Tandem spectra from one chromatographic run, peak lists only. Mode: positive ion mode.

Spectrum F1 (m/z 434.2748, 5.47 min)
111.0703:10 121.1300:10 123.1365:53 155.1979:28 169.1884:17 181.1546:9 183.2206:12 311.2776:12 313.2453:13 325.4006:9 337.3105:21 346.4180:13 353.2387:42 355.3885:10 357.3669:24 360.3748:9 371.2418:81 374.3848:13 383.1737:11 388.4521:12 389.4146:74 390.3993:10 399.3666:40 400.4464:10 402.4387:26 404.2232:23 416.3466:100 417.3369:50

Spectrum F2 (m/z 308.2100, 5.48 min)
169.2034:6 179.2079:6 206.2224:5 207.2016:5 234.2271:5 248.2404:6 250.3144:14 262.2817:10 290.2477:100 291.2492:21

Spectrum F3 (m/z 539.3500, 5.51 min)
123.1115:14 157.1412:5 181.1474:16 215.1489:39 409.2699:5 411.3655:8 427.4481:10 429.4085:6 444.5105:6 445.4041:63 463.3914:100 479.5133:5 481.3752:38 507.5141:4 521.5000:9 522.3571:13

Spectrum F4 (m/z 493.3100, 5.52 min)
123.0404:9 140.1826:14 195.1698:10 285.3347:14 325.3794:9 327.3414:10 353.4015:20 354.4364:8 359.1668:16 361.3735:11 380.4356:100 381.4533:35 403.3986:8 405.2290:15 412.2159:9 417.4039:41 419.4015:19 430.4563:16 433.4251:21 435.3813:94 436.4008:10 448.4732:21 457.3470:14 458.4489:9 459.4366:9 460.3937:13 461.4620:17 475.5305:89

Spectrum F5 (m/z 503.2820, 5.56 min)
123.0417:6 137.0571:7 139.0728:8 140.0807:6 151.0731:3 179.1043:7 181.0835:19 183.0627:4 195.0989:39 197.0784:3 197.1146:13 209.1145:4 235.1306:4 239.1252:19 251.1622:4 253.1409:45 255.1201:12 255.1564:4 297.1670:14 311.1827:47 313.1623:8 313.1979:5 355.2086:7 369.2254:13 371.2076:20 429.2455:36 443.2975:20 503.2795:100

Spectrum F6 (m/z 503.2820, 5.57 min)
181.1204:14 195.1734:43 197.1625:8 237.2231:5 239.2352:12 253.2145:51 255.2140:18 295.3234:8 297.2407:12 311.3050:65 313.2946:13 325.2936:9 355.4094:5 365.3648:7 369.3369:30 371.3319:51 383.3610:11 385.4535:6 411.4385:4 413.3204:5 429.3980:100 443.4218:49 445.4147:6 471.5042:7 473.3778:5 485.4535:10

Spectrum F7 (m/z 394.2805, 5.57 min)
97.1059:9 99.1326:15 113.1319:6 121.1536:6 123.1086:10 137.1268:4 171.1784:6 292.3510:14 297.2975:19 330.8142:6 343.3929:5 349.4025:12 358.4222:15 376.4067:100 377.4191:26

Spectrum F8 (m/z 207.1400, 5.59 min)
113.0999:24 133.1480:14 145.1055:5 147.1930:15 149.1550:34 161.2054:47 161.8733:4 165.1924:25 189.1837:100 189.8485:17

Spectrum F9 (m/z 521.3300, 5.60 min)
197.1303:5 215.1004:8 255.2750:5 339.3849:13 409.5029:7 427.5179:11 445.5178:17 447.4216:7 458.5055:4 463.5145:9 485.5519:100 486.4261:7 489.4622:15 503.5215:25 504.4912:5

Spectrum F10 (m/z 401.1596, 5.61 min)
119.1291:7 265.2408:94 265.8707:12 355.3793:6 371.4038:5 383.3405:100

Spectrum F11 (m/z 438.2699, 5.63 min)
97.1284:6 101.1338:5 113.1295:6 121.1306:6 123.1045:16 157.1454:6 171.2141:6 234.2075:5 251.2966:5 292.3149:7 324.3066:9 341.3885:10 345.1694:9 350.3961:8 357.3936:12 359.0972:6 363.3365:6 375.4124:16 378.4615:15 380.4579:10 391.4275:12 392.3972:10 393.3270:29 402.4417:8 403.3393:34 406.3557:16 420.3901:100 421.3574:17

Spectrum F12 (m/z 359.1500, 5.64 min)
91.1041:24 97.0840:12 105.1416:6 127.0878:30 145.1120:18 189.1687:4 201.0374:4 219.1425:10 231.1712:8 249.1410:38 251.2094:100 267.2091:58 313.1792:5 314.3347:5 341.3011:53 342.2998:5

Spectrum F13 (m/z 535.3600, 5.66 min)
123.1172:29 181.1098:28 195.1222:26 211.1934:58 213.1809:35 215.1796:45 229.1535:42 251.2260:54 253.2166:26 255.2043:42 269.2191:42 271.2065:26 311.2646:26 313.3417:23 327.3731:29 329.2742:59 343.3431:32 387.3302:40 403.3425:37 423.4678:34 425.3918:24 441.2469:52 459.4207:100 461.3421:76 477.4295:34 501.3882:21 503.4384:77 517.4133:82

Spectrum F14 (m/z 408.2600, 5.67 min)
97.0886:11 99.0978:11 111.1105:7 113.0544:12 115.1062:9 116.1286:6 123.1510:16 125.1101:6 139.1263:7 141.1471:6 155.0828:7 157.1146:15 278.2699:6 292.3236:20 293.3076:9 306.2574:6 329.2621:13 334.3209:17 344.1910:6 345.2404:61 350.3242:8 362.4082:8 363.3313:38 373.3146:6 376.4187:8 389.4014:16 390.3873:100 391.3231:23

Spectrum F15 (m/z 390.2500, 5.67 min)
109.0804:7 111.0597:6 113.1245:11 123.0648:18 137.1813:7 139.1700:7 151.0604:8 167.1724:10 169.1021:23 185.1199:6 191.2308:7 195.2489:8 209.1796:18 227.2178:14 260.2826:6 277.2325:11 291.2771:7 293.3522:37 309.3484:11 316.3232:14 327.2841:100 330.3737:16 345.3228:35 355.2711:15 359.2501:7 371.3333:23 372.3474:95 373.2792:55

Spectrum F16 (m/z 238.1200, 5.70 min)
156.1615:100 178.2049:19 180.1798:24 220.2484:32 221.1588:4

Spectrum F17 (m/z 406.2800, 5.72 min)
95.0763:7 97.0663:11 113.1435:15 123.0902:17 125.0941:12 155.1990:18 157.1749:23 167.0892:9 169.1768:12 171.1895:6 185.1980:7 216.2528:19 220.2328:18 276.2414:8 292.3344:8 304.2775:98 305.1006:7 309.3797:16 322.2611:6 325.3109:22 329.3895:8 332.3999:27 343.2358:88 360.3703:15 361.2847:66 371.3352:11 388.3940:100 389.3546:38

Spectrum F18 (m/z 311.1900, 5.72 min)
111.1434:5 123.1383:12 149.1799:6 237.2301:8 238.2788:4 253.2165:20 254.2591:4 255.1451:7 275.2098:14 293.3551:100 294.2711:14

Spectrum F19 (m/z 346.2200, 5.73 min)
99.1195:4 123.0146:8 137.1217:4 151.1480:4 153.1538:7 156.9909:4 169.1765:6 183.1978:8 185.2093:6 212.9111:5 216.2149:15 223.2420:7 227.2220:6 265.2788:17 269.2160:7 272.3415:14 283.2644:70 301.1934:90 302.1839:5 311.3247:21 314.3364:5 328.3430:52 329.2465:100

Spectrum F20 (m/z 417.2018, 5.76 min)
123.1550:15 125.1398:8 211.2418:10 213.1257:11 251.3154:10 265.2515:17 269.3206:19 271.2480:11 311.1753:8 329.3504:34 339.4119:9 353.2864:74 354.4005:41 356.2561:12 358.4006:10 359.4253:22 371.4016:71 372.4184:65 380.4376:13 381.3913:29 382.3531:21 383.4523:11 384.4656:9 385.4012:27 387.3804:18 389.3443:12 398.3843:30 399.4052:100

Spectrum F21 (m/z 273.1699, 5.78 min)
151.1033:4 159.1718:5 171.1796:44 197.2403:5 203.2151:6 241.2822:13 255.2501:90 256.2486:100

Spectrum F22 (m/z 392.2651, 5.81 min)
99.0585:14 101.0889:5 111.0644:12 113.0845:21 115.0294:7 125.0893:6 143.1227:5 148.9616:4 211.2133:6 257.2189:5 280.1938:5 292.3209:13 295.3063:17 311.3756:9 313.2984:11 318.3701:6 329.2038:100 332.3923:5 334.3933:7 341.3303:5 347.2398:17 357.3212:11 374.3924:49 375.3487:22

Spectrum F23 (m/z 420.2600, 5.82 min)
99.0242:10 111.1087:12 123.1671:23 127.1098:9 153.1234:10 167.1633:10 169.1427:20 171.1687:9 235.2047:12 257.2321:19 292.3386:11 299.1683:9 320.3575:14 321.3332:14 323.3266:12 332.3710:9 339.2987:24 341.3000:27 346.3671:15 357.3784:50 360.3792:14 362.3751:21 374.2489:11 375.4023:82 385.3843:33 401.6594:12 402.3651:100 403.2978:50

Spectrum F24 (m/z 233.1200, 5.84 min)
111.0441:13 135.0804:8 149.0596:20 159.0804:8 161.0961:4 177.0908:5 187.0737:4 187.1116:100 191.1065:9 191.1429:5 205.0858:6 205.1221:18 215.1064:47 215.1436:4

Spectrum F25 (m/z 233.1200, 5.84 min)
173.1345:4 187.1956:100 189.1808:5 191.1566:7 205.1950:15 215.1992:54

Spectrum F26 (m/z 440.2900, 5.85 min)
99.0439:7 123.0558:7 140.1871:7 268.2904:5 270.3107:4 292.1853:6 305.2739:14 307.3327:5 310.2906:5 324.2150:9 338.3099:4 339.3500:5 342.6588:5 350.3965:4 352.4328:5 359.2540:6 368.4330:5 377.4056:12 380.3604:10 382.3207:12 393.4298:5 394.3986:6 395.4110:21 404.4477:6 405.3735:9 408.3425:17 422.4121:100 423.4154:22

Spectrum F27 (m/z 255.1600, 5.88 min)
99.0193:16 111.1084:16 112.8768:19 121.1294:18 123.1669:89 137.1824:100 139.1322:31 143.1453:31 154.1619:55 155.1895:28 156.1412:7 157.1960:7 165.1484:7 169.0288:9 177.0676:17 182.0257:9 209.2355:38 210.0604:13 211.2651:9 213.0836:21 225.2617:9

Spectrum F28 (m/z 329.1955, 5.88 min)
97.0933:20 99.1030:12 113.0595:12 131.1698:10 137.0562:12 139.1256:14 155.1690:14 169.1927:23 181.1171:11 195.2309:12 197.1777:17 213.2181:26 228.1740:46 229.0492:13 241.2566:8 245.1708:8 251.2241:11 253.0707:14 255.1569:22 269.2612:30 271.3081:20 283.2610:15 293.2519:14 297.2802:72 301.3155:17 311.2622:100 312.2470:24 314.2692:40

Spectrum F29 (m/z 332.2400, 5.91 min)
101.0972:5 111.0844:5 113.0983:28 127.1244:5 151.1407:30 169.2071:100 258.2988:28 269.2124:29 287.2733:27 297.3001:6 314.3778:46 315.2650:32

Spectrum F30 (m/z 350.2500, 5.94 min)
113.1450:5 141.1206:5 149.1321:5 183.1846:33 203.2146:7 205.0064:6 231.2205:5 250.2908:7 266.1901:16 287.2958:42 292.2955:68 293.2245:7 299.2455:5 304.7332:6 305.3642:8 315.3882:5 332.3092:100 333.4139:7

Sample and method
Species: Homo sapiens
Instrument: LTQ Orbitrap Velos
Time: 24 h
Method: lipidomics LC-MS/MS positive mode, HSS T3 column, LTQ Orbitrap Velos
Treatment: icMERS-CoV infection
Material: primary human airway epithelial cells
Dataset: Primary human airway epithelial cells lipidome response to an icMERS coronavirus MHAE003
